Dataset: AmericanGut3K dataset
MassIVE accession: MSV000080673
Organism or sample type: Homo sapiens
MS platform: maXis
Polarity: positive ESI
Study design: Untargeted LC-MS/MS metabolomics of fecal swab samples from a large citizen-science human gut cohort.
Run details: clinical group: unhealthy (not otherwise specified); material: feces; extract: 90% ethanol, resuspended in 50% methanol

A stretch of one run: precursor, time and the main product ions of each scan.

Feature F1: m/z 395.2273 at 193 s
mz,intensity
89.0581,100
133.0853,75
144.0771,36
155.0986,10
166.0902,45
177.1116,36
188.1033,30
210.1151,11
221.1394,20
232.1299,12

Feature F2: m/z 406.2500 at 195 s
mz,intensity
80.0531,13
89.0584,89
102.0664,18
124.0801,20
133.0852,100
146.0936,11
155.0991,34
177.1124,59
199.1250,16
221.1378,17

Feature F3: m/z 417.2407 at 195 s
mz,intensity
89.0582,100
133.0849,88
144.0761,33
155.0993,14
166.0901,43
177.1121,53
188.1028,32
199.1253,15
210.1173,25
221.1378,24

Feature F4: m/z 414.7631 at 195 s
mz,intensity
89.0584,100
133.0853,89
144.0769,20
155.0986,14
166.0891,21
177.1117,59
188.1034,15
199.1248,19
221.1378,22
413.2063,17

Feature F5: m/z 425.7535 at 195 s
mz,intensity
89.0585,100
133.0849,84
144.0762,38
166.0893,45
177.1120,52
188.1029,51
210.1172,34
232.1292,35
417.2399,72
417.7426,30

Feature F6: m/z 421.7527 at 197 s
mz,intensity
87.0424,17
89.0580,86
103.0370,65
133.0848,100
155.0991,23
166.0887,19
177.1131,49
221.1403,21
265.1638,20
420.1968,46

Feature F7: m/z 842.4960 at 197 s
mz,intensity
89.0580,14
103.0373,14
147.0651,10
178.1179,10
207.1192,8
789.4575,10
825.4683,15
826.4835,8
839.3591,8
842.5054,100

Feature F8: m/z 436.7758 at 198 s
mz,intensity
89.0586,91
133.0854,100
144.0763,19
166.0900,21
177.1125,75
188.1035,28
199.1246,18
221.1384,30
243.1523,15
435.2186,55

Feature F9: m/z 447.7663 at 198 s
mz,intensity
89.0584,83
133.0847,100
144.0751,31
166.0899,27
177.1119,44
188.1036,36
210.1167,31
232.1269,28
254.1416,25
439.2543,85

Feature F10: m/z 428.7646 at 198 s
mz,intensity
80.0533,20
89.0584,100
102.0667,22
124.0800,19
133.0851,97
146.0930,13
155.0987,41
177.1119,67
199.1244,23
221.1380,18

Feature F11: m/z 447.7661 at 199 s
mz,intensity
89.0580,100
133.0852,79
144.0767,25
177.1116,45
188.1029,25
210.1152,35
221.1393,18
232.1322,23
254.1416,25
439.2537,62

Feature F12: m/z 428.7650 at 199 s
mz,intensity
87.0424,9
89.0585,100
102.0666,25
124.0794,19
133.0849,84
146.0918,11
155.0990,43
177.1118,51
199.1256,21
221.1374,19

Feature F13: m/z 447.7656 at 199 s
mz,intensity
89.0583,100
103.0371,28
133.0852,94
166.0895,34
173.0787,22
177.1142,41
188.1051,49
195.0946,22
210.1152,38
439.2551,42

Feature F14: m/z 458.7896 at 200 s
mz,intensity
89.0584,96
133.0853,100
144.0765,25
155.0983,19
166.0907,26
177.1120,59
188.1036,24
199.1252,22
221.1382,39
457.2346,56

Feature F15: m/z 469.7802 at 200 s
mz,intensity
89.0583,100
133.0850,87
144.0773,29
166.0890,32
177.1115,47
188.1023,33
210.1161,41
450.2753,25
461.2669,73
461.7707,30

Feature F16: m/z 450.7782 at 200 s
mz,intensity
80.0528,16
87.0425,11
89.0585,100
102.0664,13
124.0800,12
133.0850,98
155.0988,34
177.1120,62
199.1252,21
221.1384,19

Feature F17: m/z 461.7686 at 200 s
mz,intensity
87.0422,15
89.0583,100
133.0856,65
144.0770,24
166.0898,25
177.1110,38
188.1030,22
210.1163,13
221.1385,13
232.1280,10

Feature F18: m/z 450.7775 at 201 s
mz,intensity
80.0531,18
89.0576,89
102.0665,19
124.0805,25
133.0853,100
146.0946,10
155.0990,30
177.1117,62
199.1247,25
221.1395,19

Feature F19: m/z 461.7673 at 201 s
mz,intensity
87.0420,11
89.0583,100
133.0852,77
144.0774,16
166.0905,27
177.1127,41
188.1027,22
210.1174,13
221.1395,21
232.1303,16

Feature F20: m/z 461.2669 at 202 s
mz,intensity
89.0583,100
133.0851,83
144.0772,28
166.0908,29
177.1115,51
188.1033,34
199.1257,14
210.1164,17
221.1387,26
232.1286,19

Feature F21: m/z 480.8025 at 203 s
mz,intensity
89.0582,100
133.0849,84
144.0774,19
166.0895,20
177.1120,58
188.1017,22
199.1258,21
221.1387,25
472.2897,13
479.2482,65

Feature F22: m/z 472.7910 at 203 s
mz,intensity
80.0531,13
87.0429,14
89.0584,100
102.0671,13
124.0804,17
133.0856,88
155.0990,32
177.1123,66
199.1249,21
221.1380,14

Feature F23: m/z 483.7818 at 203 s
mz,intensity
89.0582,100
133.0851,97
144.0764,35
155.0999,16
166.0899,53
177.1121,47
188.1030,38
210.1164,21
221.1394,26
232.1289,18

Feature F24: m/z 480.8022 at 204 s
mz,intensity
89.0585,95
133.0855,100
144.0773,26
155.0983,18
166.0904,30
177.1120,62
199.1253,18
210.1172,18
221.1389,28
479.2484,31

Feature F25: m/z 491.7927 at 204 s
mz,intensity
89.0584,100
133.0858,65
144.0772,28
166.0900,34
177.1122,32
210.1140,17
232.1294,18
472.2874,18
483.2818,60
483.7817,41

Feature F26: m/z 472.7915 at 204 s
mz,intensity
80.0533,12
87.0422,15
89.0587,100
102.0661,15
124.0799,21
133.0854,89
155.0987,38
177.1124,69
199.1252,22
221.1393,24

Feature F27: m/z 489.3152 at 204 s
mz,intensity
89.0579,65
133.0844,100
166.0900,19
177.1111,46
188.1029,29
221.1381,23
483.2762,41
483.7768,24
486.2365,26
487.2633,16

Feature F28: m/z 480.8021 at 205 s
mz,intensity
87.0421,19
89.0580,100
102.0671,18
103.0379,44
133.0853,98
155.0990,25
177.1120,76
199.1238,20
221.1384,39
479.2448,25

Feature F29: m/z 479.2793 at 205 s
mz,intensity
87.0418,24
89.0582,100
103.0366,67
124.0802,28
133.0857,98
155.0995,31
177.1124,99
221.1399,31
243.1510,13
265.1653,20

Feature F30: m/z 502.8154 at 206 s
mz,intensity
89.0582,99
133.0852,100
144.0765,21
166.0907,15
177.1115,51
188.1042,23
199.1263,13
210.1177,14
221.1386,28
501.2593,36

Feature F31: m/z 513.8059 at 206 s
mz,intensity
89.0585,96
133.0847,100
166.0893,30
177.1111,59
188.1027,40
232.1294,36
502.8116,27
505.2947,63
505.7926,32
513.7982,43

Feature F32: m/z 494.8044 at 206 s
mz,intensity
80.0531,13
89.0583,87
102.0665,15
124.0799,20
133.0851,100
155.0987,34
177.1123,63
199.1241,23
221.1391,26
243.1531,11

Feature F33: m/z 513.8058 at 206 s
mz,intensity
89.0586,100
133.0851,92
177.1118,60
188.1022,40
221.1383,33
232.1325,34
494.2982,27
503.3197,26
505.2951,62
505.7961,33

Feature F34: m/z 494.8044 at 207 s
mz,intensity
87.0426,11
89.0583,100
103.0368,15
124.0816,16
133.0848,99
155.0999,36
177.1129,76
199.1264,40
221.1398,22
243.1536,15

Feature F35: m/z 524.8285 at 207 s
mz,intensity
89.0584,66
133.0851,100
144.0775,17
166.0903,14
177.1107,40
188.1053,11
210.1167,25
221.1382,28
254.1425,12
523.2747,51

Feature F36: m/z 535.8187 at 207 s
mz,intensity
89.0580,100
133.0847,89
166.0906,26
177.1132,48
188.1024,34
210.1171,24
525.3331,25
527.3065,95
527.8090,52
535.8162,70

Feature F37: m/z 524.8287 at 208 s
mz,intensity
89.0584,100
133.0846,94
144.0775,22
166.0900,24
177.1128,58
188.1039,23
199.1255,21
210.1158,13
221.1376,21
523.2731,46

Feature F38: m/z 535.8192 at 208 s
mz,intensity
89.0582,100
133.0857,92
166.0896,26
177.1120,44
188.1040,30
524.8296,29
525.3293,27
527.3044,83
527.8106,44
535.8206,53

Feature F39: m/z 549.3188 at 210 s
mz,intensity
89.0583,69
133.0851,100
144.0760,13
166.0898,20
177.1115,62
188.1039,34
210.1161,23
221.1397,24
232.1302,16
549.3207,16

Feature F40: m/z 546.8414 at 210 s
mz,intensity
89.0584,100
133.0851,96
144.0766,14
166.0913,18
177.1113,35
188.1040,22
210.1159,15
221.1388,23
232.1283,17
545.2870,56

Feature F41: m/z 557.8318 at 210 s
mz,intensity
89.0586,92
133.0845,100
177.1127,47
221.1365,31
232.1303,28
546.8429,27
547.3442,25
549.3187,95
549.8237,29
557.8273,82

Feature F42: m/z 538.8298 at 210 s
mz,intensity
80.0535,16
89.0580,72
102.0671,11
124.0796,16
133.0858,100
155.0982,27
177.1120,61
199.1247,21
221.1390,29
243.1513,13

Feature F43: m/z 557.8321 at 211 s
mz,intensity
89.0584,93
133.0853,100
177.1113,52
210.1132,24
221.1377,26
232.1323,25
254.1426,20
549.3201,74
549.8207,56
557.8295,88

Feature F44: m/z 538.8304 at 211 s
mz,intensity
87.0424,17
89.0582,58
102.0667,20
103.0378,12
124.0799,14
133.0855,100
155.0999,36
177.1121,79
199.1262,18
221.1389,38

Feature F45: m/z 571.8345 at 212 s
mz,intensity
89.0587,100
133.0853,88
144.0768,18
166.0899,21
177.1113,48
188.1050,22
210.1158,23
221.1385,12
232.1293,17
254.1433,14

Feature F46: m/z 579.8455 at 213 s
mz,intensity
89.0582,41
133.0852,53
144.0761,15
166.0908,17
177.1102,26
568.8514,22
569.3574,21
571.3317,52
571.8330,43
579.8482,100

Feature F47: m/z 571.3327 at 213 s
mz,intensity
89.0583,100
133.0853,95
144.0769,18
166.0898,23
177.1116,52
188.1023,30
210.1163,26
221.1379,22
254.1452,20
265.1633,17

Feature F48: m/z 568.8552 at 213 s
mz,intensity
89.0584,77
133.0850,100
144.0763,17
177.1125,50
188.1039,14
210.1167,11
221.1382,33
232.1304,14
243.1525,13
567.3008,43

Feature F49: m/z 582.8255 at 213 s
mz,intensity
89.0578,22
133.0853,28
166.0914,10
177.1123,32
276.1569,8
571.3281,19
571.8335,12
579.8435,24
580.3382,18
582.8284,100

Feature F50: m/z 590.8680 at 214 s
mz,intensity
89.0581,80
133.0857,100
166.0904,15
177.1116,49
188.1027,17
199.1253,14
221.1393,37
232.1304,19
254.1431,14
589.3127,87

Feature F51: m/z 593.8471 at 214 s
mz,intensity
87.0427,10
89.0582,81
133.0854,100
144.0768,14
166.0907,18
177.1122,46
188.1040,14
210.1163,11
221.1370,22
232.1302,11

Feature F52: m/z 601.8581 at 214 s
mz,intensity
89.0584,62
133.0868,60
177.1118,33
232.1305,15
276.1559,22
590.8664,30
593.3465,53
593.8488,36
599.3845,20
601.8594,100

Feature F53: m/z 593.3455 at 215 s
mz,intensity
87.0423,17
89.0583,95
133.0849,100
144.0752,16
166.0906,19
177.1128,57
188.1024,15
221.1396,20
232.1289,16
265.1637,17

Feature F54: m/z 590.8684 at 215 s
mz,intensity
89.0589,79
133.0851,100
144.0769,18
166.0904,17
177.1118,45
188.1039,16
210.1175,16
221.1402,31
589.3154,57
590.8701,18

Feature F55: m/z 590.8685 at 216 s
mz,intensity
87.0423,20
89.0581,77
103.0371,39
133.0850,100
177.1112,57
199.1239,15
221.1378,16
243.1512,15
265.1620,20
589.3152,28

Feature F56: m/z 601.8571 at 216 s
mz,intensity
87.0426,21
89.0583,66
133.0852,100
155.0975,19
177.1117,52
199.1261,17
221.1384,34
243.1538,13
593.3466,16
601.8570,26

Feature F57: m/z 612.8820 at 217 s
mz,intensity
87.0421,24
89.0577,86
133.0844,100
177.1123,58
210.1153,29
221.1355,35
344.1748,23
468.2482,63
593.3310,39
611.3375,86

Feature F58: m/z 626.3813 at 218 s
mz,intensity
87.0423,14
89.0582,72
133.0852,100
177.1122,70
199.1252,25
221.1383,40
243.1517,23
265.1656,21
623.0317,38
624.3713,17

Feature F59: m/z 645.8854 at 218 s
mz,intensity
89.0591,17
133.0848,66
177.1125,23
634.8951,21
635.3971,11
637.3729,35
637.8763,24
643.4074,25
643.9074,18
645.8878,100

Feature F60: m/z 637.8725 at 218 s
mz,intensity
89.0579,97
133.0849,100
166.0899,19
177.1112,72
188.1017,19
210.1187,15
221.1380,17
232.1300,23
254.1430,23
276.1560,16

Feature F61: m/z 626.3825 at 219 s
mz,intensity
87.0426,13
89.0581,82
133.0850,100
155.0987,28
177.1125,83
199.1249,23
221.1402,22
323.1650,20
623.0320,90
624.0386,24

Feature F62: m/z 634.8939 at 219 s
mz,intensity
89.0582,74
103.0373,32
133.0845,100
144.0771,19
177.1114,44
188.1032,16
221.1377,45
243.1537,17
633.3427,57
634.8956,14

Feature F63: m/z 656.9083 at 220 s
mz,intensity
89.0582,78
133.0850,100
177.1123,52
210.1142,18
221.1383,31
232.1305,11
243.1543,14
276.1532,11
655.3539,78
656.9059,22

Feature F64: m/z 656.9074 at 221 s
mz,intensity
87.0422,16
89.0578,48
103.0375,24
133.0854,100
177.1115,41
221.1395,43
243.1536,17
265.1653,25
653.3686,15
655.3531,54

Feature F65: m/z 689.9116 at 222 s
mz,intensity
89.0582,41
133.0854,39
144.0773,9
177.1108,32
679.9232,9
681.3963,28
682.3945,11
687.4376,20
687.9346,20
689.9118,100

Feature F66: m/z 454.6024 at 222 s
mz,intensity
80.0530,16
89.0579,100
102.0667,19
124.0806,26
133.0855,53
144.0771,26
155.0986,21
168.1066,17
177.1118,51
221.1357,15

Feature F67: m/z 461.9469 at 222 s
mz,intensity
80.0529,16
89.0579,80
102.0662,22
124.0805,22
133.0850,100
146.0944,24
155.0994,30
177.1124,51
199.1265,12
221.1386,13

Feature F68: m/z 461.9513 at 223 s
mz,intensity
80.0529,13
87.0424,12
89.0585,64
102.0659,21
124.0796,28
133.0853,100
146.0931,16
155.0986,46
177.1123,56
199.1268,18

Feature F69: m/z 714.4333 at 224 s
mz,intensity
89.0581,89
102.0674,23
133.0854,100
144.0762,23
177.1110,62
221.1364,31
243.1522,29
711.9238,69
712.4305,29
712.9274,35

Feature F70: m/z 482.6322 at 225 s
mz,intensity
87.0424,20
89.0583,95
102.0665,31
124.0803,28
133.0856,100
144.0763,35
155.0999,38
166.0898,42
177.1133,55
210.1151,20

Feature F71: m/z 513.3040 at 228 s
mz,intensity
80.0533,22
89.0586,100
133.0853,78
144.0788,24
146.0925,26
155.1005,24
166.0887,23
177.1120,78
199.1284,22
221.1384,25

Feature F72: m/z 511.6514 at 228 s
mz,intensity
89.0580,85
102.0686,22
124.0813,38
133.0855,100
144.0784,25
166.0896,38
177.1129,69
188.1024,22
215.1277,32
221.1385,47

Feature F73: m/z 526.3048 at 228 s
mz,intensity
89.0580,90
124.0795,29
133.0846,100
166.0915,46
177.1114,68
188.1032,24
199.1283,27
210.1151,24
221.1383,38
254.1424,23

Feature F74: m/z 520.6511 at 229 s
mz,intensity
87.0427,10
89.0586,77
102.0668,25
124.0789,27
133.0851,100
146.0938,11
155.0990,43
177.1119,69
199.1259,18
221.1400,28

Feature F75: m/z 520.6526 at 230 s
mz,intensity
80.0529,15
89.0584,62
102.0646,15
124.0818,19
133.0848,100
146.0931,21
155.0985,31
177.1128,50
199.1257,19
221.1369,18

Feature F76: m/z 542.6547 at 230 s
mz,intensity
89.0582,100
102.0668,22
124.0800,23
133.0852,98
155.0990,22
166.0896,29
177.1121,52
188.1036,30
215.1268,48
221.1391,21

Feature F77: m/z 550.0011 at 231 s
mz,intensity
87.0422,20
89.0582,81
102.0653,15
124.0809,26
133.0854,100
146.0933,21
155.1001,40
177.1118,82
199.1253,26
221.1387,29

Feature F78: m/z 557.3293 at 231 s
mz,intensity
89.0582,100
124.0804,23
133.0850,89
146.0923,17
155.0997,21
166.0897,23
177.1128,48
188.1023,22
215.1283,34
221.1364,22

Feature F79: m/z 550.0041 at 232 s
mz,intensity
80.0532,17
87.0431,23
89.0583,100
102.0667,75
124.0808,26
133.0845,91
146.0948,23
177.1110,97
199.1235,24
221.1393,37

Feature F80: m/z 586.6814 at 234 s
mz,intensity
89.0581,100
102.0687,20
133.0868,93
146.0941,16
155.1011,14
166.0908,27
177.1113,62
210.1131,14
221.1391,33
243.1527,15

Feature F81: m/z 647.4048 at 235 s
mz,intensity
89.0586,5
115.0752,7
133.0861,19
215.1279,100
216.1285,10
259.1562,20
303.1808,10
611.3641,7
629.3815,13
647.4028,20

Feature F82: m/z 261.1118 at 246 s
mz,intensity
170.0667,16
184.0827,12
189.0758,23
196.0901,10
207.0867,78
216.0922,100
217.0984,17
225.0956,34
237.1091,23
261.1115,75

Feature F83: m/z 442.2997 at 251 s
mz,intensity
89.0556,7
133.0849,7
142.9397,8
143.1071,100
154.0779,7
161.1350,13
422.2705,10
425.2790,42
440.3158,9
442.3009,28

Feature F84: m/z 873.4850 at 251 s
mz,intensity
119.0846,7
221.1546,7
247.1683,11
285.2543,10
286.2592,7
357.2788,100
358.2820,49
359.2896,8
375.2885,9
455.2483,18

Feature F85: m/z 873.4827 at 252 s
mz,intensity
173.1312,8
221.1540,7
275.2050,7
285.2560,10
357.2798,100
358.2829,26
359.2855,11
375.2896,7
376.2925,7
455.2478,16

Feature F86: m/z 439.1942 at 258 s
mz,intensity
133.0836,5
133.1044,6
135.1185,5
161.1346,4
195.1413,5
319.1639,5
377.1602,7
379.1697,22
437.1768,11
439.1960,100

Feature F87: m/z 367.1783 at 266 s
mz,intensity
117.0363,56
143.0518,39
165.0392,38
203.1077,34
215.1834,48
267.1840,45
306.0014,41
307.1464,100
323.0009,45
323.2504,51

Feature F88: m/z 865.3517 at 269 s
mz,intensity
133.0843,11
385.1174,6
418.2220,9
430.1083,6
431.1212,7
464.2872,7
648.6234,7
785.3596,8
863.3680,10
865.3465,100

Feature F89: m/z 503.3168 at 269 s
mz,intensity
119.0863,13
131.0779,13
133.0847,13
189.1316,11
281.1536,9
318.0977,10
380.1947,10
383.2103,14
501.2300,8
503.3215,100

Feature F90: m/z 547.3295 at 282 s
mz,intensity
245.1473,8
255.1495,24
256.1548,8
257.1657,7
334.1932,9
348.1979,15
422.2439,34
423.2478,18
545.3280,70
547.3306,100

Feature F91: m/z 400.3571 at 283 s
mz,intensity
398.3417,31
400.3574,100

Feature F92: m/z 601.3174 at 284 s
mz,intensity
131.0711,7
143.0837,7
221.1155,5
221.1389,7
322.7704,5
363.2807,5
539.2397,9
582.3720,7
599.2730,29
601.3199,100

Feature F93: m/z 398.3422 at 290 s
mz,intensity
396.3201,2
398.3425,100

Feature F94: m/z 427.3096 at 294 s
mz,intensity
171.1377,100
172.1419,12
409.2780,16

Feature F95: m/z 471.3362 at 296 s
mz,intensity
133.0846,3
171.1376,100
172.1407,12
453.3040,12
454.3042,5

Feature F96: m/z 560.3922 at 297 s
mz,intensity
89.0582,5
133.0846,6
171.1379,100
172.1410,11
177.1114,4
541.3577,21
542.3627,6
558.3849,42

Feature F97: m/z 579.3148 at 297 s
mz,intensity
171.1383,8
299.1694,3
344.4127,3
391.1453,3
401.2831,4
428.3275,3
429.2488,3
561.3552,3
577.3210,55
579.3169,100

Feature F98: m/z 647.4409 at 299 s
mz,intensity
89.0583,6
133.0858,6
171.1379,100
172.1416,11
629.4124,11
630.4151,4
647.4413,20

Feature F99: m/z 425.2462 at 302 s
mz,intensity
89.0583,12
102.0684,5
127.1108,3
133.0820,7
171.1380,67
177.1107,4
422.7399,4
423.1935,4
423.2390,3
425.2450,100

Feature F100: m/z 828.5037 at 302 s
mz,intensity
133.0813,2
171.1372,5
172.1375,3
298.1675,1
683.3735,2
684.3940,2
824.5449,7
828.5017,100
